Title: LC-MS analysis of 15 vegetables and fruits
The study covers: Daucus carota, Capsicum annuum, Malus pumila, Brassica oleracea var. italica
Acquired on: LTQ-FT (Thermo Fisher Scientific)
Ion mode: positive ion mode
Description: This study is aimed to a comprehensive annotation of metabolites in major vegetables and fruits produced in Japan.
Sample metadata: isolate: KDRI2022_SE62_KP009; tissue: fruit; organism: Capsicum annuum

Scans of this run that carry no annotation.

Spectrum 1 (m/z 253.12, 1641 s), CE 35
119.88 (999), 235.06 (506)

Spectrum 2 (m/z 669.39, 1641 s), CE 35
308.25 (63), 326.27 (150), 357.26 (37), 436.35 (180), 454.34 (999), 465.58 (23), 523.27 (28), 651.37 (24), 652.32 (29)

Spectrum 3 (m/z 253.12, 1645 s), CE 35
119.90 (999), 235.01 (487)

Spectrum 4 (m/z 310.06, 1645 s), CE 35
292.02 (999)

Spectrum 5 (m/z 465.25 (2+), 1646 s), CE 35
373.22 (999), 447.15 (29), 456.21 (72), 745.36 (90)

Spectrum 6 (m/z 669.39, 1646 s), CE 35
308.26 (40), 326.29 (129), 357.43 (23), 436.32 (214), 454.32 (999), 523.30 (24), 651.42 (24)

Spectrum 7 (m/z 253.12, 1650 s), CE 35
119.90 (999), 181.98 (60), 207.05 (20), 235.03 (480)

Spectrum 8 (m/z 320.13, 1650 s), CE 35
129.07 (26), 139.97 (70), 147.02 (48), 158.08 (37), 201.07 (62), 203.04 (76), 271.35 (25), 284.11 (214), 292.19 (23), 302.04 (999), 308.19 (35), 310.90 (89), 311.76 (24), 314.35 (35)

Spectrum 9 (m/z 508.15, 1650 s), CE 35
207.06 (752), 217.13 (169), 225.06 (627), 231.02 (243), 283.76 (62), 345.92 (494), 369.03 (552), 385.96 (84), 386.98 (999), 470.45 (57), 471.65 (72), 489.50 (181), 490.12 (699), 491.28 (77), 493.05 (72), 494.64 (74), 495.98 (81), 499.53 (185)

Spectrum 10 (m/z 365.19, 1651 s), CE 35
129.05 (162), 155.03 (26), 200.08 (228), 281.23 (28), 283.95 (31), 289.97 (25), 302.00 (759), 307.87 (31), 318.82 (27), 319.98 (999), 329.16 (83), 330.28 (49), 334.48 (32), 336.31 (31), 341.35 (23), 347.16 (196), 352.90 (29), 356.03 (129)

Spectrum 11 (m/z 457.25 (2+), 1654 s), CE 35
173.06 (34), 200.94 (98), 230.06 (92), 357.20 (999), 439.23 (59), 448.15 (346), 713.38 (522)

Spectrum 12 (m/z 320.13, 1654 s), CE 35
129.01 (21), 130.05 (32), 139.97 (39), 147.00 (65), 158.06 (31), 201.04 (54), 202.99 (45), 214.01 (26), 270.36 (23), 283.52 (42), 284.13 (178), 297.86 (26), 302.13 (999), 304.56 (37), 310.32 (52), 311.07 (77), 311.70 (23)

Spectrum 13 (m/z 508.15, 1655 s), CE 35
207.06 (987), 217.10 (143), 225.01 (896), 231.11 (61), 249.69 (70), 342.76 (58), 345.79 (741), 368.31 (65), 369.04 (375), 386.41 (118), 387.07 (999), 422.59 (61), 425.51 (62), 462.12 (172), 471.80 (65), 473.36 (111), 490.11 (527), 499.26 (67)

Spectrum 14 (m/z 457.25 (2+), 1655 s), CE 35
173.05 (24), 200.99 (92), 230.17 (45), 357.36 (999), 448.27 (140), 448.92 (66), 713.39 (382), 714.41 (107)

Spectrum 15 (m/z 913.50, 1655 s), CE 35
298.12 (47), 381.02 (39), 395.16 (35), 399.32 (34), 466.25 (56), 527.36 (111), 545.39 (411), 549.18 (67), 567.11 (64), 648.40 (74), 666.36 (70), 695.31 (131), 713.45 (999), 749.45 (152), 767.30 (52), 869.52 (81), 877.62 (50), 895.43 (609)

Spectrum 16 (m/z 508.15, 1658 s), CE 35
206.96 (999), 225.00 (983), 333.85 (85), 345.27 (108), 345.94 (608), 368.50 (224), 369.25 (299), 385.02 (270), 386.38 (209), 387.08 (887), 403.20 (98), 422.84 (190), 454.42 (103), 472.71 (98), 480.72 (112), 490.16 (669), 492.63 (198), 499.00 (231)

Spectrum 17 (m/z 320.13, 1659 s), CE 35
129.02 (61), 130.03 (47), 139.99 (46), 147.03 (94), 158.03 (46), 173.09 (38), 200.94 (122), 202.95 (54), 214.14 (48), 214.97 (32), 283.97 (160), 284.87 (33), 302.07 (999), 307.86 (37), 308.72 (30), 310.87 (182), 311.81 (47), 313.83 (36)

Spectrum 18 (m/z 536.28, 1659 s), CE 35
157.95 (57), 217.12 (960), 266.03 (50), 284.04 (319), 302.02 (999), 319.99 (424), 407.36 (52), 413.03 (76), 451.80 (48), 455.46 (41), 458.10 (54), 467.24 (33), 501.80 (39), 508.33 (39), 518.19 (214), 519.25 (88), 520.24 (33), 527.65 (37)

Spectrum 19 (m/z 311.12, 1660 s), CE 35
293.08 (999), 294.16 (77), 301.66 (21)

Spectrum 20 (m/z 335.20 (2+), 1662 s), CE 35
181.00 (50), 198.23 (32), 198.95 (45), 216.07 (495), 326.06 (30), 326.68 (97), 454.34 (999)

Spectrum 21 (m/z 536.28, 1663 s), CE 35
216.56 (58), 217.17 (792), 266.07 (47), 283.97 (230), 302.08 (999), 320.00 (450), 374.20 (30), 466.26 (26), 472.41 (49), 498.38 (45), 503.17 (35), 509.35 (35), 513.08 (40), 517.37 (101), 518.18 (102), 520.19 (40), 527.01 (35), 529.22 (45)

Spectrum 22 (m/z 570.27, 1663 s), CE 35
162.93 (22), 213.06 (31), 234.14 (82), 251.02 (999), 267.03 (23), 332.14 (25), 343.15 (21), 437.90 (30), 521.03 (23), 527.47 (21), 551.20 (86), 552.22 (98), 553.35 (74), 561.46 (87)

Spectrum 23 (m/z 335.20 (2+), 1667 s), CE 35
181.05 (45), 198.21 (28), 199.06 (53), 200.99 (29), 202.12 (28), 216.05 (518), 317.35 (38), 326.54 (175), 454.35 (999)

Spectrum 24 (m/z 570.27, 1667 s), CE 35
234.09 (80), 251.07 (999), 472.27 (21), 493.95 (27), 551.35 (42), 552.27 (72), 553.29 (53), 561.09 (167), 561.89 (45)

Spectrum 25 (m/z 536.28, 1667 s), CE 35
158.02 (47), 217.03 (877), 251.26 (45), 284.02 (265), 302.08 (999), 320.04 (579), 389.62 (34), 403.27 (40), 427.38 (34), 497.28 (46), 503.62 (50), 504.35 (50), 506.60 (42), 518.28 (83), 523.60 (34), 524.92 (44), 526.65 (46), 527.30 (80)

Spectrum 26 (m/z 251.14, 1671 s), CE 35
71.89 (37), 88.95 (193), 114.01 (53), 114.91 (45), 137.97 (23), 163.02 (92), 192.07 (87), 234.03 (999)

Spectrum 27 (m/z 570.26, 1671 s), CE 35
234.13 (74), 251.09 (999), 503.48 (26), 534.93 (24), 551.28 (55), 552.30 (62), 561.24 (66), 562.09 (20)

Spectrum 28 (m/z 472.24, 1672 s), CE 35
181.00 (47), 183.13 (52), 198.95 (28), 209.03 (62), 211.04 (136), 225.95 (102), 227.06 (226), 243.38 (43), 244.13 (315), 262.13 (102), 322.25 (64), 340.17 (541), 357.61 (25), 358.40 (178), 359.20 (848), 437.30 (36), 454.37 (236), 455.28 (999)

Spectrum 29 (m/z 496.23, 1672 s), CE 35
158.99 (23), 160.03 (999), 176.98 (779), 284.09 (108), 300.02 (23), 302.13 (519), 319.56 (43), 320.16 (139), 429.36 (21), 452.49 (35), 460.13 (35), 478.04 (110), 478.88 (46), 486.62 (31), 487.43 (57), 488.39 (29)

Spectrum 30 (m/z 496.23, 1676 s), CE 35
158.02 (33), 159.91 (999), 177.02 (762), 266.12 (24), 284.13 (126), 302.10 (579), 320.07 (183), 478.17 (82), 479.12 (33), 486.95 (30)

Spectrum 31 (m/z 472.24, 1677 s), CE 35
181.00 (52), 183.10 (41), 198.96 (35), 208.96 (63), 211.05 (143), 226.10 (71), 227.00 (189), 243.95 (386), 262.05 (92), 322.21 (45), 340.15 (466), 342.27 (41), 358.44 (169), 359.18 (766), 437.17 (37), 454.25 (95), 455.21 (999)

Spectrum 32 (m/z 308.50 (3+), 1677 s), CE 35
189.06 (81), 216.99 (158), 280.69 (47), 286.99 (80), 290.11 (20), 296.64 (67), 302.56 (42), 354.37 (999), 409.91 (188), 418.88 (79)

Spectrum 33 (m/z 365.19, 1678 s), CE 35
129.02 (80), 146.96 (30), 187.17 (24), 200.04 (37), 283.73 (23), 302.04 (739), 307.93 (36), 319.93 (999), 341.84 (20), 342.84 (22), 347.13 (120), 347.94 (30), 355.65 (89), 356.54 (44)

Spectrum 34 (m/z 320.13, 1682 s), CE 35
139.95 (56), 147.00 (20), 157.99 (33), 173.07 (20), 201.01 (85), 201.98 (22), 203.00 (27), 284.01 (188), 302.06 (999), 310.94 (75), 313.54 (33)

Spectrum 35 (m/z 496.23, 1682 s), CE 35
157.91 (49), 159.98 (999), 176.93 (981), 244.04 (20), 266.11 (35), 284.01 (100), 302.10 (591), 320.02 (245), 363.94 (27), 460.23 (22), 477.66 (20), 478.37 (81), 487.22 (27)

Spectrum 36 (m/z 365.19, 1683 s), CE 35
302.04 (676), 319.96 (999), 347.29 (44), 355.79 (113)

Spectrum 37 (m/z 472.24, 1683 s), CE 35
181.04 (56), 183.05 (31), 199.03 (44), 209.10 (80), 210.97 (155), 226.06 (91), 227.10 (254), 244.07 (462), 245.04 (32), 262.14 (127), 312.28 (29), 322.26 (64), 340.30 (443), 342.16 (28), 358.41 (171), 359.20 (823), 454.43 (176), 455.32 (999)

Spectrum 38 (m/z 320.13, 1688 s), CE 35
139.91 (80), 147.11 (26), 158.01 (24), 201.07 (50), 203.07 (29), 214.99 (25), 276.44 (27), 283.97 (164), 287.21 (22), 301.45 (87), 302.07 (999), 303.02 (21), 308.33 (47), 310.42 (22), 311.33 (93), 313.72 (38)

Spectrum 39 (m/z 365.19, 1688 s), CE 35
283.92 (36), 302.11 (698), 307.79 (57), 319.95 (999), 347.11 (50), 355.60 (124), 356.22 (58), 356.85 (33), 358.77 (37)

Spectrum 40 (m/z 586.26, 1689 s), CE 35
249.12 (123), 267.10 (999), 284.06 (76), 302.04 (265), 320.00 (135), 332.14 (115), 355.19 (32), 392.36 (449), 452.99 (35), 461.14 (32), 467.46 (25), 480.09 (28), 497.06 (35), 551.23 (29), 567.56 (147), 568.26 (193), 574.18 (32), 576.93 (84)

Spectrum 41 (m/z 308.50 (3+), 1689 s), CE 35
171.01 (22), 189.03 (98), 216.99 (163), 280.79 (57), 287.14 (65), 296.72 (74), 302.61 (64), 345.31 (27), 354.36 (999), 409.92 (181), 418.89 (75)

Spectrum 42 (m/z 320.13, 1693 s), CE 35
129.99 (20), 139.90 (48), 146.97 (37), 157.98 (28), 200.95 (49), 217.09 (29), 276.60 (23), 284.09 (143), 302.10 (999), 303.47 (20), 308.02 (63), 310.99 (129), 314.05 (29)

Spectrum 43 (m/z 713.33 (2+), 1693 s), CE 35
385.04 (116), 403.02 (72), 454.33 (89), 531.08 (82), 599.54 (508), 602.28 (484), 603.34 (80), 656.98 (100), 669.45 (82), 695.59 (184), 704.38 (133), 705.01 (117), 824.46 (999), 825.40 (291), 895.46 (245), 896.48 (120), 1270.52 (255), 1271.53 (139)

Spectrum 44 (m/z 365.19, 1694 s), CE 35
129.02 (105), 155.06 (24), 200.09 (157), 283.90 (38), 302.03 (777), 308.14 (42), 319.43 (194), 320.11 (999), 330.13 (33), 347.13 (63), 356.07 (96), 356.89 (49)

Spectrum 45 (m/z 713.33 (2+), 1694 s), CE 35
385.02 (205), 403.01 (82), 454.37 (112), 513.26 (81), 531.10 (134), 599.51 (329), 602.27 (479), 603.37 (113), 657.12 (150), 690.53 (69), 695.54 (114), 704.65 (331), 824.42 (999), 825.43 (475), 895.42 (293), 896.52 (130), 1270.53 (270), 1271.54 (221)

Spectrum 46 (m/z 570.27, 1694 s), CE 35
234.14 (85), 251.06 (999), 368.19 (48), 444.77 (51), 449.09 (52), 476.95 (70), 495.19 (55), 503.38 (52), 511.75 (56), 516.12 (98), 519.10 (36), 521.99 (43), 534.41 (41), 545.71 (37), 551.24 (124), 552.22 (200), 553.45 (51), 561.17 (80)

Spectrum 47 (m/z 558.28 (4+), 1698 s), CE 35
395.33 (893), 396.39 (36), 481.44 (214), 513.75 (115), 546.84 (63), 593.23 (99), 615.03 (178), 650.55 (95), 671.93 (54), 673.49 (85), 692.39 (52), 697.04 (386), 703.75 (36), 720.87 (106), 721.59 (999), 722.55 (48), 789.41 (155), 790.42 (44)

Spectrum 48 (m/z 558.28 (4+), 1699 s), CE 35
395.31 (834), 472.08 (43), 481.37 (164), 513.65 (111), 546.73 (48), 593.31 (80), 615.01 (150), 650.34 (79), 651.04 (48), 672.01 (90), 673.15 (102), 692.34 (47), 694.86 (28), 696.89 (344), 712.50 (34), 721.48 (999), 789.38 (146), 790.44 (34)

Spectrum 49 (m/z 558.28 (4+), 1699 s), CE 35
395.40 (999), 481.40 (181), 482.15 (48), 513.75 (154), 546.70 (60), 593.32 (110), 614.85 (118), 615.55 (82), 650.51 (111), 672.10 (85), 673.06 (47), 696.65 (128), 697.32 (253), 720.84 (93), 721.58 (893), 722.51 (163), 789.41 (136), 790.47 (60)

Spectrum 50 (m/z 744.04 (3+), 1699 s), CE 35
565.49 (113), 615.07 (899), 645.93 (92), 650.53 (317), 667.36 (147), 672.03 (90), 673.21 (693), 673.98 (154), 697.07 (430), 721.57 (705), 732.25 (166), 789.40 (999), 790.50 (317), 888.49 (107), 948.13 (162), 1009.30 (665), 1010.10 (102), 1228.65 (104)

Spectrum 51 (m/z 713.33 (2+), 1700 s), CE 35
316.04 (70), 385.01 (150), 513.10 (96), 599.32 (324), 599.95 (160), 602.25 (513), 603.16 (94), 657.02 (108), 669.41 (142), 695.62 (140), 704.55 (277), 824.48 (999), 825.46 (347), 895.51 (357), 896.52 (96), 1006.49 (70), 1270.54 (324), 1271.50 (181)

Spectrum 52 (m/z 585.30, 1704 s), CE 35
197.18 (25), 225.13 (49), 230.14 (341), 242.10 (170), 326.18 (36), 327.10 (31), 338.24 (132), 339.22 (82), 344.17 (244), 355.62 (22), 356.24 (473), 493.08 (163), 510.22 (59), 550.29 (46), 551.24 (56), 561.41 (26), 567.32 (999), 568.15 (142)

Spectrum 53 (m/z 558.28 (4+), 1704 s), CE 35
395.26 (832), 395.89 (122), 481.37 (168), 512.73 (69), 513.71 (147), 586.41 (55), 593.35 (88), 614.88 (140), 650.36 (116), 671.91 (135), 673.17 (108), 692.37 (59), 696.86 (528), 712.56 (62), 720.42 (79), 721.49 (999), 789.40 (184), 898.37 (99)

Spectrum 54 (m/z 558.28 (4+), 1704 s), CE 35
386.20 (33), 395.35 (999), 481.45 (238), 513.71 (112), 546.70 (68), 593.33 (109), 615.02 (162), 650.48 (103), 651.30 (31), 671.95 (68), 673.36 (151), 692.30 (48), 696.90 (319), 712.66 (51), 720.85 (145), 721.65 (960), 789.40 (173), 790.41 (59)

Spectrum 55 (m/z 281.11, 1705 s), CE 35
119.91 (999), 263.06 (54)

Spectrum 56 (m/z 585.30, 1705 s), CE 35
225.04 (59), 230.05 (454), 231.13 (41), 242.03 (223), 326.15 (59), 338.25 (136), 339.20 (92), 344.10 (345), 345.24 (54), 356.15 (644), 357.20 (108), 493.13 (180), 510.30 (61), 550.28 (45), 551.29 (96), 567.33 (999), 568.28 (497), 569.22 (70)

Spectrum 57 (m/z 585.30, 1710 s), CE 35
197.12 (23), 225.12 (70), 230.04 (337), 242.10 (177), 326.20 (35), 327.14 (32), 338.19 (115), 339.16 (82), 344.21 (243), 356.18 (464), 436.10 (25), 493.19 (195), 510.22 (43), 550.38 (52), 551.37 (68), 567.32 (999), 568.35 (134)

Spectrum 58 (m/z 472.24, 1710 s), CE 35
181.05 (47), 183.06 (56), 209.03 (98), 211.02 (139), 225.95 (90), 227.07 (290), 244.07 (432), 245.11 (39), 262.04 (90), 284.16 (66), 322.25 (52), 340.18 (595), 357.11 (96), 358.28 (106), 359.13 (866), 454.23 (177), 455.19 (999), 463.39 (49)

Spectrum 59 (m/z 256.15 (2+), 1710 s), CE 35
85.87 (218), 101.97 (31), 129.78 (38), 147.99 (156), 199.08 (141), 227.07 (94), 228.12 (28), 233.16 (144), 247.14 (118), 247.74 (26), 251.12 (38), 285.10 (403), 286.18 (31), 346.42 (27), 364.23 (156), 382.28 (36), 398.19 (999), 399.23 (87)

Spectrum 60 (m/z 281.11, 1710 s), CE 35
119.90 (999), 263.00 (65)

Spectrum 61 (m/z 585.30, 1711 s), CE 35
224.92 (82), 230.06 (450), 242.08 (197), 326.11 (51), 338.22 (133), 339.19 (105), 344.15 (333), 345.17 (59), 356.14 (651), 357.24 (109), 493.21 (174), 494.22 (49), 510.35 (65), 550.29 (56), 551.26 (91), 567.31 (999), 568.26 (538), 569.28 (43)

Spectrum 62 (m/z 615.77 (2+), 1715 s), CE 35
203.07 (318), 445.24 (118), 492.70 (185), 493.41 (307), 501.96 (167), 520.06 (122), 559.54 (160), 563.46 (323), 582.28 (158), 598.48 (151), 606.76 (378), 607.51 (678), 711.34 (112), 786.27 (202), 874.37 (133), 900.29 (173), 1028.42 (999), 1029.49 (372)

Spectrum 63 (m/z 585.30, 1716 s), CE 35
197.11 (30), 225.10 (82), 230.05 (380), 242.06 (175), 326.13 (48), 327.19 (25), 338.16 (133), 339.22 (81), 344.19 (273), 356.22 (526), 493.16 (194), 510.27 (63), 550.41 (37), 551.37 (58), 567.34 (999), 568.25 (155)

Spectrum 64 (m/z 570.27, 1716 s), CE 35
163.02 (25), 234.18 (95), 251.05 (999), 550.95 (22), 552.12 (48), 561.36 (20)

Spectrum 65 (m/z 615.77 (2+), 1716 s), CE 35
203.06 (300), 493.14 (347), 493.96 (130), 502.04 (272), 554.64 (107), 559.43 (220), 563.27 (246), 563.96 (162), 582.30 (143), 598.49 (197), 607.15 (999), 608.00 (214), 711.37 (117), 786.26 (190), 900.35 (207), 1028.44 (933), 1029.44 (385), 1030.38 (115)

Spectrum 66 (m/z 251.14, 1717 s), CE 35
71.93 (39), 88.87 (187), 113.92 (62), 114.93 (35), 163.02 (93), 191.97 (74), 234.07 (999)

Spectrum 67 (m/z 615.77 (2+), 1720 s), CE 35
203.12 (288), 445.34 (95), 493.08 (412), 501.95 (227), 520.23 (110), 559.34 (139), 563.33 (219), 582.34 (198), 598.58 (173), 607.08 (867), 607.83 (155), 711.43 (126), 786.27 (176), 874.41 (110), 900.29 (195), 1011.41 (138), 1028.42 (999), 1029.44 (357)

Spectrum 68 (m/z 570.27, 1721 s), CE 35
234.07 (59), 251.16 (999), 551.38 (34), 552.26 (35)

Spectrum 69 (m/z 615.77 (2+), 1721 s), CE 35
203.03 (317), 445.26 (146), 492.74 (149), 493.48 (442), 501.69 (137), 502.32 (134), 520.33 (109), 559.49 (158), 563.46 (366), 582.31 (229), 598.36 (206), 607.08 (879), 607.90 (218), 786.31 (208), 900.33 (141), 1028.39 (999), 1029.38 (435), 1030.42 (110)

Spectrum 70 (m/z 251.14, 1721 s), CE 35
71.89 (45), 88.87 (191), 113.91 (61), 114.93 (33), 137.91 (24), 162.89 (94), 192.09 (76), 234.07 (999)

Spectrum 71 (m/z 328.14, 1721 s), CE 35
292.19 (28), 310.14 (999), 315.95 (54)

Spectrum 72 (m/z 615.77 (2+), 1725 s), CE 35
203.12 (329), 445.21 (123), 493.11 (470), 501.84 (233), 559.42 (332), 563.55 (376), 572.40 (136), 582.35 (218), 598.62 (191), 607.15 (933), 607.86 (129), 711.39 (173), 786.29 (186), 874.47 (152), 900.26 (231), 1011.48 (160), 1028.45 (999), 1029.42 (466)

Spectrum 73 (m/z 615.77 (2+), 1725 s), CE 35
203.08 (305), 492.68 (134), 493.48 (279), 501.87 (214), 520.07 (118), 559.24 (128), 559.90 (119), 563.49 (403), 582.32 (163), 598.54 (167), 607.08 (787), 607.91 (246), 786.34 (239), 874.42 (121), 900.30 (222), 1011.38 (117), 1028.40 (999), 1029.42 (429)

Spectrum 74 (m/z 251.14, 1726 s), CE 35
71.86 (37), 88.89 (196), 113.89 (63), 114.96 (39), 137.89 (26), 162.89 (103), 192.11 (83), 234.04 (999)
